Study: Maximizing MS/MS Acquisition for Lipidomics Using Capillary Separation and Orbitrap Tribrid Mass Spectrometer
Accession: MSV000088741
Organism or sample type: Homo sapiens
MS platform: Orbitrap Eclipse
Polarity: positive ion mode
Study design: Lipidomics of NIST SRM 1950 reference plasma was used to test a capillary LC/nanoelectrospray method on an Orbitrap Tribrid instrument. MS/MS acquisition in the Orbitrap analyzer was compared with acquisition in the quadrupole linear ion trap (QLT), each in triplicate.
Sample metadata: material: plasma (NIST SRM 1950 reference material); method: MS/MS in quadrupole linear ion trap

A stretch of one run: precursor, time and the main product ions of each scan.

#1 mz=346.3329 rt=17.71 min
large (> 50 %) at m/z 56.9491	69.0810	72.0850	81.0920	83.0561	95.1131	97.1090	121.1451	135.1521	271.2940.

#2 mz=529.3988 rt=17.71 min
small (≤ 15 %) at m/z 59.9510	86.0870	100.0960	347.2610.
medium (15–50 %) at m/z 105.0571	185.0240	512.4431.
large (> 50 %) at m/z 104.1360	183.9971	471.2721.

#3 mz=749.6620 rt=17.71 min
small (≤ 15 %) at m/z 184.9150	412.2650	445.3460	487.4201	691.4850	716.6800.
medium (15–50 %) at m/z 184.0060.
large (> 50 %) at m/z 386.3250	387.3401	388.3140.

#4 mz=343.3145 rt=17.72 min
large (> 50 %) at m/z 56.9860	69.0580	71.0440	80.9581	83.0301	86.0250	95.1260	97.0301	163.1391	325.2340.

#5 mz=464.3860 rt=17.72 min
small (≤ 15 %) at m/z 149.1030	343.0360.
medium (15–50 %) at m/z 169.0430	225.0310	358.9800	360.9460	429.1500	431.0410.
large (> 50 %) at m/z 184.0181	223.0480.

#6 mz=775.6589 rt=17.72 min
small (≤ 15 %) at m/z 184.0771	384.8380	426.8480	468.9881	510.9040	564.8320	592.6020.
medium (15–50 %) at m/z 386.4180	412.3510.
large (> 50 %) at m/z 757.7510.

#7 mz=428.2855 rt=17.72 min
small (≤ 15 %) at m/z 56.9951	121.1151	122.0551.
medium (15–50 %) at m/z 71.0260	139.1140	140.0820	185.0611	186.1940.
large (> 50 %) at m/z 203.1150	204.1241.

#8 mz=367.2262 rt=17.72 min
small (≤ 15 %) at m/z 81.1090	83.0760	95.0350	109.1301	123.1330.
medium (15–50 %) at m/z 56.9790	255.1420	311.2310	349.3660.
large (> 50 %) at m/z 197.0600.

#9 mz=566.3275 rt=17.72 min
small (≤ 15 %) at m/z 531.2161.
medium (15–50 %) at m/z 183.0320	192.9460	234.9820	253.1510	507.2230.
large (> 50 %) at m/z 200.9380	213.0190	252.8320	270.9760.

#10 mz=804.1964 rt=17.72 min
medium (15–50 %) at m/z 81.0660	83.0650	95.0080	109.1111	184.1010	226.1510	281.2390	290.3581.
large (> 50 %) at m/z 282.2790	308.3590.

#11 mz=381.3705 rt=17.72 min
medium (15–50 %) at m/z 95.1140	97.0761	109.0510	121.1381	255.1440	273.2430	327.2440	355.7130.
large (> 50 %) at m/z 274.3360	348.3470.

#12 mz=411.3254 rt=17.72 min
small (≤ 15 %) at m/z 81.0230	140.1190	184.1051	324.2520	341.2610.
medium (15–50 %) at m/z 123.0751	202.1181	283.2780.
large (> 50 %) at m/z 312.2621	340.3600.

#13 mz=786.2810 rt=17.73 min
small (≤ 15 %) at m/z 81.0540	85.1181	95.0630	113.0561	123.0501	154.0490	196.0400.
medium (15–50 %) at m/z 183.9971	290.2111.
large (> 50 %) at m/z 308.2510.

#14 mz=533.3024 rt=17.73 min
small (≤ 15 %) at m/z 221.0930	225.1150	239.0790	309.1270	319.1271	403.2220	515.4951.
medium (15–50 %) at m/z 365.1040	477.2210.
large (> 50 %) at m/z 421.2290.

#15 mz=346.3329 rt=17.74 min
medium (15–50 %) at m/z 71.0590	81.0971	85.0410	97.0711	109.1390	184.1250	239.2470.
large (> 50 %) at m/z 56.9600	95.0760	313.2820.

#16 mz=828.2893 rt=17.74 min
small (≤ 15 %) at m/z 443.2081	444.1530	642.2791	769.2190	811.2250.
medium (15–50 %) at m/z 184.0160	386.9961	388.1770	741.1561.
large (> 50 %) at m/z 340.2520.

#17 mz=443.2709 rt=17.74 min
small (≤ 15 %) at m/z 69.0751	135.0860	148.9921	203.0840	221.1301	239.0750	331.1520	425.3160.
medium (15–50 %) at m/z 386.1790.
large (> 50 %) at m/z 387.2161.

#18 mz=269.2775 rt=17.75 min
small (≤ 15 %) at m/z 71.0910	81.0250	83.0840	95.0090	97.0310	213.2041.
medium (15–50 %) at m/z 54.9761	57.0420	68.9280.
large (> 50 %) at m/z 98.9950.

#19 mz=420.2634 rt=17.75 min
small (≤ 15 %) at m/z 56.9950	72.0710	85.0470	149.9870	307.1250	364.2030	402.1490.
medium (15–50 %) at m/z 71.0610	148.9770.
large (> 50 %) at m/z 171.0941.

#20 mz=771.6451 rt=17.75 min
medium (15–50 %) at m/z 107.1021	109.1021	173.0780	193.2260	228.1500.
large (> 50 %) at m/z 81.0651	95.0701	97.1121	163.1120	175.1171.

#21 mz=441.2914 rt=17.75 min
small (≤ 15 %) at m/z 329.2250	330.1901.
medium (15–50 %) at m/z 385.2570.
large (> 50 %) at m/z 386.2530.

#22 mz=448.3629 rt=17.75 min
medium (15–50 %) at m/z 71.0050	141.1190	148.9931.
large (> 50 %) at m/z 171.1331	172.1660	173.1451	199.1890	200.1460	201.1160	283.2981.

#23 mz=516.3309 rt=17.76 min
small (≤ 15 %) at m/z 102.1141	143.0190	156.9590	173.0121	185.0251	190.9590	220.9451.
medium (15–50 %) at m/z 136.9901	152.9821.
large (> 50 %) at m/z 203.0230.

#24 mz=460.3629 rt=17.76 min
small (≤ 15 %) at m/z 66.9810	95.0950	148.9801	187.1080	188.0741	313.1920	405.3970	443.3730.
large (> 50 %) at m/z 314.3030	426.3800.

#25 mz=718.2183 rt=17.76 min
small (≤ 15 %) at m/z 83.0090	97.0660	236.2531.
medium (15–50 %) at m/z 81.0370	95.1230	109.1280	222.1530	240.1590	254.2600.
large (> 50 %) at m/z 184.0741.

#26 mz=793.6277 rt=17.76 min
small (≤ 15 %) at m/z 94.0701	164.0621	184.0810	206.0920	220.2120.
medium (15–50 %) at m/z 80.9690	266.1450	362.3460.
large (> 50 %) at m/z 221.1711	250.2010.

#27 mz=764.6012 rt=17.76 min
small (≤ 15 %) at m/z 94.0300	178.1201	746.6501.
medium (15–50 %) at m/z 81.0210	184.0481	266.2780	362.3300	581.3860.
large (> 50 %) at m/z 221.2260	250.1790.

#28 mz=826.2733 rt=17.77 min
small (≤ 15 %) at m/z 203.0010	232.8470	267.1861	341.2830	568.2680	739.4050.
medium (15–50 %) at m/z 342.3720	385.0701.
large (> 50 %) at m/z 184.0330	441.2511.

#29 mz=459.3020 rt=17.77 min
small (≤ 15 %) at m/z 166.9680	203.1431	381.2461.
medium (15–50 %) at m/z 149.0141	225.0311	239.0520	299.0400	347.1170.
large (> 50 %) at m/z 74.0900	403.2520.

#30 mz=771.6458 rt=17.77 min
medium (15–50 %) at m/z 82.9540	97.0650	106.9730	163.1900	164.1820	175.1090	193.0340.
large (> 50 %) at m/z 81.0630	109.0530	184.1230.

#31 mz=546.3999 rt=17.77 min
small (≤ 15 %) at m/z 104.1431	293.2620	294.3340	470.3770	487.2401.
medium (15–50 %) at m/z 160.0291	409.3380	488.3680.
large (> 50 %) at m/z 159.0031	410.3441.

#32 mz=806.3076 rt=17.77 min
medium (15–50 %) at m/z 81.0100	83.0151	95.0710	97.0960	109.0130	266.2451	310.1220	489.9850.
large (> 50 %) at m/z 184.0760	788.2110.

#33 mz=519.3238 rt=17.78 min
small (≤ 15 %) at m/z 351.2020	381.3380.
medium (15–50 %) at m/z 104.1031	160.0251	347.2170	460.3101.
large (> 50 %) at m/z 159.0461	382.2900	407.2640	463.2250.

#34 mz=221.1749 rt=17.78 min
small (≤ 15 %) at m/z 56.9580	95.1131	105.0370	136.9841	161.0020	165.0070	179.1270	207.0360.
large (> 50 %) at m/z 72.9871	91.0370.

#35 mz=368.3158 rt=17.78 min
small (≤ 15 %) at m/z 80.9680	84.0490	95.0380	101.0340	109.0500	175.0871	310.9480	350.2560.
large (> 50 %) at m/z 102.0370	311.3420.

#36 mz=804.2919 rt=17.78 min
small (≤ 15 %) at m/z 140.1520	182.1640	184.1480	265.0790	280.2660.
medium (15–50 %) at m/z 81.0470	109.1131	282.3160	290.1050.
large (> 50 %) at m/z 308.2860.

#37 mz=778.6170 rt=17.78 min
small (≤ 15 %) at m/z 80.9831	86.0800	221.1620	517.6851	581.3200	760.6150.
medium (15–50 %) at m/z 88.0690	393.4570.
large (> 50 %) at m/z 142.0710	184.0231.

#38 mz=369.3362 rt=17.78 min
medium (15–50 %) at m/z 56.9790	95.1040	109.1370	215.1781	257.1550	312.2780.
large (> 50 %) at m/z 148.9711	167.0480	298.9240	313.1650.

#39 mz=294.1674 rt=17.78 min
medium (15–50 %) at m/z 56.9431	96.9841	123.0250	124.0800	161.0030	203.0600	238.1681	266.1560.
large (> 50 %) at m/z 221.1850	248.1340.

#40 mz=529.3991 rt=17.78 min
small (≤ 15 %) at m/z 85.9850	142.0840	385.1990	441.2590	469.2791	510.3820.
medium (15–50 %) at m/z 102.1350.
large (> 50 %) at m/z 88.0701	104.0780	184.0540.

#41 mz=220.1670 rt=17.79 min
small (≤ 15 %) at m/z 76.9820	78.0260	106.1311.
medium (15–50 %) at m/z 105.0740	140.9560	141.9560	178.0720	205.0050.
large (> 50 %) at m/z 95.0210	96.0311.

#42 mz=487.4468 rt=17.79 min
small (≤ 15 %) at m/z 155.0020	173.1310	174.1180	347.3120.
medium (15–50 %) at m/z 74.0871	109.1380	136.0831.
large (> 50 %) at m/z 229.0800	299.3150	453.3741.

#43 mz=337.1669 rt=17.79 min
medium (15–50 %) at m/z 174.9861	183.0430	199.0280	202.9641	210.9971	239.0340.
large (> 50 %) at m/z 171.0051	184.9510	189.0150	225.0570.

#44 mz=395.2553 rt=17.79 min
medium (15–50 %) at m/z 81.0890	83.0800	97.0540	120.9781.
large (> 50 %) at m/z 57.0770	69.0770	95.1010	339.2320	359.2520	377.1590.

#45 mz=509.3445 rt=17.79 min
small (≤ 15 %) at m/z 86.0851	105.0920	177.1131	283.2111	493.2500.
medium (15–50 %) at m/z 89.0490	133.0811	492.3391.
large (> 50 %) at m/z 104.1370	184.0891.

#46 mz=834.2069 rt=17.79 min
small (≤ 15 %) at m/z 95.0841	112.1320	121.1460	126.0510	238.1900.
medium (15–50 %) at m/z 140.0961	154.0851	220.2070.
large (> 50 %) at m/z 210.1730	256.1690.

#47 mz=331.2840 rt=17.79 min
medium (15–50 %) at m/z 81.0431	83.0110	97.0740	99.0100.
large (> 50 %) at m/z 57.0000	70.9861	85.0910	95.0831	109.1090	313.2300.

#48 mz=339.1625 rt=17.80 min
medium (15–50 %) at m/z 67.0540	135.0970.
large (> 50 %) at m/z 55.0150	56.9931	81.0370	83.0971	95.0751	109.1050	121.1271	283.1381.

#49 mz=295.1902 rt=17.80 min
small (≤ 15 %) at m/z 221.1770	239.1171	277.1320.
medium (15–50 %) at m/z 56.9790	72.9941	91.0601	131.0300	227.0370	295.1910.
large (> 50 %) at m/z 225.0110.

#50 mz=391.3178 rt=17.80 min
small (≤ 15 %) at m/z 57.0000	69.0720	81.1001	109.1280	123.0920	167.0110	279.1260	373.2570.
medium (15–50 %) at m/z 335.2021.
large (> 50 %) at m/z 148.9570.

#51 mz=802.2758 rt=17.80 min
medium (15–50 %) at m/z 95.1060	282.2540	284.2420	285.2210	306.2390	324.3181.
large (> 50 %) at m/z 280.2710	281.2510	307.3330	325.3151.

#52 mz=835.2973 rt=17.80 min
large (> 50 %) at m/z 80.9850	95.0271	109.0900	184.0941	210.1570	211.1640	212.2081	256.1501	257.1410	354.7451.

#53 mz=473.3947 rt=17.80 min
small (≤ 15 %) at m/z 58.9490	109.1100	115.0170	123.0510	195.0020	427.2431.
medium (15–50 %) at m/z 361.0640	417.2580	455.3870.
large (> 50 %) at m/z 88.0721.

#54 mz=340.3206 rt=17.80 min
medium (15–50 %) at m/z 80.9861	83.0001	84.0421	95.0441	97.0620.
large (> 50 %) at m/z 56.9580	69.0110	102.0831	283.2370	284.1790.

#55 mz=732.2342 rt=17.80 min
medium (15–50 %) at m/z 81.0531	95.1021	97.0790	109.1160	184.1150	211.2010	236.1360.
large (> 50 %) at m/z 237.1790	254.1720	255.1650.

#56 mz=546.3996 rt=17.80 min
small (≤ 15 %) at m/z 105.0800.
medium (15–50 %) at m/z 104.1141	161.0310	184.0031	409.2451	410.3300	489.2740.
large (> 50 %) at m/z 159.0090	160.0560	411.4081.

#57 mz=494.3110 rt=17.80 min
small (≤ 15 %) at m/z 56.9291	187.1050	283.2330	291.1820	353.1460	361.2060	365.2061.
medium (15–50 %) at m/z 476.2961.
large (> 50 %) at m/z 104.0751	184.1111.

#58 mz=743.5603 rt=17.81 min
small (≤ 15 %) at m/z 86.0310	95.1000	184.9420	282.2271	559.4421	683.4521	724.6990.
medium (15–50 %) at m/z 379.2501	386.2990.
large (> 50 %) at m/z 183.9480.

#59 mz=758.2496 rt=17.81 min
small (≤ 15 %) at m/z 95.0580	148.9930	262.3080	280.9800	299.0580	355.0681	359.0570	428.9930.
medium (15–50 %) at m/z 280.2720.
large (> 50 %) at m/z 184.1010.

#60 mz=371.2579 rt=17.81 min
medium (15–50 %) at m/z 72.9761	91.0260	101.0540	259.1050	315.2241	371.2620.
large (> 50 %) at m/z 56.9771	111.0520	128.9910	285.0160.

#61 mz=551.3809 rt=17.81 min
small (≤ 15 %) at m/z 86.0490	146.9670	221.0390	222.0610	239.0141	240.0211	346.3030	491.2820.
large (> 50 %) at m/z 104.1261	492.3770.

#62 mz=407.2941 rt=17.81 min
small (≤ 15 %) at m/z 135.1171	187.1461	239.0741	257.2390	271.2501.
medium (15–50 %) at m/z 57.0661	131.0871	243.1900.
large (> 50 %) at m/z 295.1440	351.2940.

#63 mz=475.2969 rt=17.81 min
small (≤ 15 %) at m/z 56.9890	123.0660	250.9990	326.3391	439.3340	440.3491	457.3571.
medium (15–50 %) at m/z 307.1631	419.2141.
large (> 50 %) at m/z 363.1580.

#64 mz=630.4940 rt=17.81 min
small (≤ 15 %) at m/z 213.0520	284.9571	354.9771	356.1870	371.2130	447.3970	595.4990.
medium (15–50 %) at m/z 357.0360	571.3331.
large (> 50 %) at m/z 102.0891.

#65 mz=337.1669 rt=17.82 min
medium (15–50 %) at m/z 175.9460.
large (> 50 %) at m/z 57.0550	69.0360	81.0281	83.0640	95.0760	111.0731	189.9890	226.1050	303.2300.

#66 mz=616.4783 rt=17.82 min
small (≤ 15 %) at m/z 142.0300	469.2531.
medium (15–50 %) at m/z 95.0680	185.0260	213.1970	216.1431	343.2451	441.4070	581.4750.
large (> 50 %) at m/z 453.3871.

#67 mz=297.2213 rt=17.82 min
medium (15–50 %) at m/z 56.9411	69.0841	73.0000	91.0250	133.1170	224.9760	279.1320	281.0050	283.0460.
large (> 50 %) at m/z 227.0070.

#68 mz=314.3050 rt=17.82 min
medium (15–50 %) at m/z 54.9361	56.9301	148.9801	149.9630	225.1390	296.2910.
large (> 50 %) at m/z 91.1200	92.0900	286.2581	314.3091.

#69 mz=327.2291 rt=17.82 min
medium (15–50 %) at m/z 71.0350	81.0180	89.0260	95.0660	215.0790	233.0070	271.1581.
large (> 50 %) at m/z 56.9701	88.0571	98.9560.

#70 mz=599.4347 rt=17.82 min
small (≤ 15 %) at m/z 123.0490	184.2211	216.1120	301.2141	321.1530	340.3481	341.2861	453.3230.
medium (15–50 %) at m/z 337.1981.
large (> 50 %) at m/z 319.1530.

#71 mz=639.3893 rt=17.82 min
small (≤ 15 %) at m/z 184.1390	232.9800	262.9970	456.3280	527.2160	579.3420.
medium (15–50 %) at m/z 583.3431	621.4711.
large (> 50 %) at m/z 359.1620	639.3920.

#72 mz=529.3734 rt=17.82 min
small (≤ 15 %) at m/z 60.0471	86.1141	159.0840	258.1060	346.3820	409.3951	452.2850.
medium (15–50 %) at m/z 511.4650.
large (> 50 %) at m/z 184.0290.

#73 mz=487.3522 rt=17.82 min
small (≤ 15 %) at m/z 56.9821	61.9741	88.0990	339.3410	469.4980.
medium (15–50 %) at m/z 146.8660	174.1250	315.3351	341.3280.
large (> 50 %) at m/z 346.3640.

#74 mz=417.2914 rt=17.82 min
medium (15–50 %) at m/z 68.9611	71.0650	120.1380	121.1390	157.0121	158.0091	399.2350.
large (> 50 %) at m/z 119.1431	148.9870	361.2411.

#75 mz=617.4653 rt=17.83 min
small (≤ 15 %) at m/z 142.0170	343.1590.
medium (15–50 %) at m/z 185.0051	339.2050	344.2270	442.3880	453.3710	582.3541.
large (> 50 %) at m/z 184.0160	454.4171.

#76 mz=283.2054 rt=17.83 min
small (≤ 15 %) at m/z 54.9841	56.9740	69.0400	81.0201	83.1030	97.1301	109.0861	121.1220	283.2020.
large (> 50 %) at m/z 142.0401.

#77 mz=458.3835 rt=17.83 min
small (≤ 15 %) at m/z 56.9160	71.0910	109.0601	121.0940	139.1030	308.2931	315.1960.
medium (15–50 %) at m/z 127.1320	185.0271.
large (> 50 %) at m/z 203.1800.

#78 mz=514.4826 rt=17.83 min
small (≤ 15 %) at m/z 74.0050	100.0630	106.1110	312.3610	368.4010	369.3890.
medium (15–50 %) at m/z 88.0461	311.3760	370.3550.
large (> 50 %) at m/z 372.3730.

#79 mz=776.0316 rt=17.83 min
medium (15–50 %) at m/z 356.7780	384.7070	441.7201	468.7530	514.8680	542.6870	605.9910.
large (> 50 %) at m/z 426.7961	510.9041	578.9340.

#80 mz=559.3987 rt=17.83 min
small (≤ 15 %) at m/z 69.0701	71.0470	81.0780	83.1190	95.0480	97.0900	245.2701	426.2760.
medium (15–50 %) at m/z 167.0090.
large (> 50 %) at m/z 148.9660.

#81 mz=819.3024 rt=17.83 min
small (≤ 15 %) at m/z 81.0420	111.0511	182.0941	184.0280	262.0830	279.9800	465.2021.
medium (15–50 %) at m/z 288.2110	324.3080.
large (> 50 %) at m/z 306.2061.

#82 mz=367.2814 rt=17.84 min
small (≤ 15 %) at m/z 56.9291	83.0990	95.0940	97.0940	109.1410	244.0530.
medium (15–50 %) at m/z 255.1651	311.1480	349.2380.
large (> 50 %) at m/z 197.1111.

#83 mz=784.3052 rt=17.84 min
small (≤ 15 %) at m/z 71.0480	80.9460	95.0540	100.0711	109.1240	184.0350	266.2520	306.2201.
medium (15–50 %) at m/z 310.2830.
large (> 50 %) at m/z 267.2340.

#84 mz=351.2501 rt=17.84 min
small (≤ 15 %) at m/z 81.0050	97.0910	123.0700	333.2450.
medium (15–50 %) at m/z 56.9870	95.0981	187.1111	239.0621.
large (> 50 %) at m/z 131.0441	295.1350.

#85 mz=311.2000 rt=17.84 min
medium (15–50 %) at m/z 68.9630	73.0870	83.1020	95.1090	97.0870	224.9970	255.1060.
large (> 50 %) at m/z 56.9720	221.0891	239.0070.

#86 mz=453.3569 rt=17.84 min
medium (15–50 %) at m/z 67.0311	69.0251	71.0560	81.0800	83.0611	85.1070	173.1080	435.3531.
large (> 50 %) at m/z 95.0790	109.1220.

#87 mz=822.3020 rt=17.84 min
small (≤ 15 %) at m/z 123.1240	202.1580	283.2930	324.2980	366.3160	402.2981	705.6680.
medium (15–50 %) at m/z 284.2120	623.5420.
large (> 50 %) at m/z 340.3510.

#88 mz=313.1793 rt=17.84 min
small (≤ 15 %) at m/z 81.0581	83.0790	95.0630	99.0601	109.1060	224.9491	257.1591.
medium (15–50 %) at m/z 57.0421	148.9321.
large (> 50 %) at m/z 91.0871.

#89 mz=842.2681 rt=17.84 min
small (≤ 15 %) at m/z 122.9970	612.0800	681.9190	726.1370	768.3150	770.2080	824.3110.
medium (15–50 %) at m/z 740.2841	782.2581.
large (> 50 %) at m/z 754.3010.

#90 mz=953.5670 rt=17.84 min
medium (15–50 %) at m/z 155.1260	184.1310	201.1721	225.0030	325.1210	493.3300	531.3000	604.5850	649.3060.
large (> 50 %) at m/z 337.1790.

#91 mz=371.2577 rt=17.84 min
medium (15–50 %) at m/z 101.0971	147.0290	284.9821	356.1030.
large (> 50 %) at m/z 56.9841	73.0500	88.0151	91.0571	129.0490	285.9550.

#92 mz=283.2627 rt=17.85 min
small (≤ 15 %) at m/z 69.1020	84.1061.
medium (15–50 %) at m/z 54.9711	56.9670	70.9950	88.0861	89.0301	116.1330.
large (> 50 %) at m/z 142.0640	143.0990.

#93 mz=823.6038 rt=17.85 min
small (≤ 15 %) at m/z 84.0431	123.0971	202.0981	283.2910	284.2071	324.2390	366.3521	402.2111.
medium (15–50 %) at m/z 623.5380.
large (> 50 %) at m/z 340.3880.

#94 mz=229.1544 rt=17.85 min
small (≤ 15 %) at m/z 82.9830	96.0711	115.1111	145.0720.
medium (15–50 %) at m/z 54.9680	69.0291	95.0650	108.0451	109.0970.
large (> 50 %) at m/z 100.0910.

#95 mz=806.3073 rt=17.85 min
small (≤ 15 %) at m/z 80.9401.
medium (15–50 %) at m/z 97.0530	123.1020	293.2230	365.2220	465.3070	489.9631	771.1970	789.4490.
large (> 50 %) at m/z 184.0791.

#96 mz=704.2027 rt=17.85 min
small (≤ 15 %) at m/z 89.0340	183.1710	185.0450	208.2330	240.2740	244.2030.
medium (15–50 %) at m/z 95.1240	109.0990	226.1431.
large (> 50 %) at m/z 184.0531.

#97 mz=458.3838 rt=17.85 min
large (> 50 %) at m/z 127.1350	148.9651	167.0381	203.1310	221.0990	225.0220	239.0791	299.0230	347.2371	403.2090.

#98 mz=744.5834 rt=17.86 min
small (≤ 15 %) at m/z 248.0630	512.7470.
medium (15–50 %) at m/z 70.9880	85.0290	95.0721	133.0120	177.1060.
large (> 50 %) at m/z 89.0451	184.0830	266.1920.

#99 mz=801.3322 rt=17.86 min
medium (15–50 %) at m/z 224.1871	238.2490	240.2540	268.1711	270.2390	282.2501	284.2640	306.2150	324.2970.
large (> 50 %) at m/z 280.2711.

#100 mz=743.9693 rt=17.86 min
medium (15–50 %) at m/z 248.1720	412.6890	426.7411	454.8980	496.8521	511.8490	628.0370.
large (> 50 %) at m/z 266.0431	538.9470	620.8530.
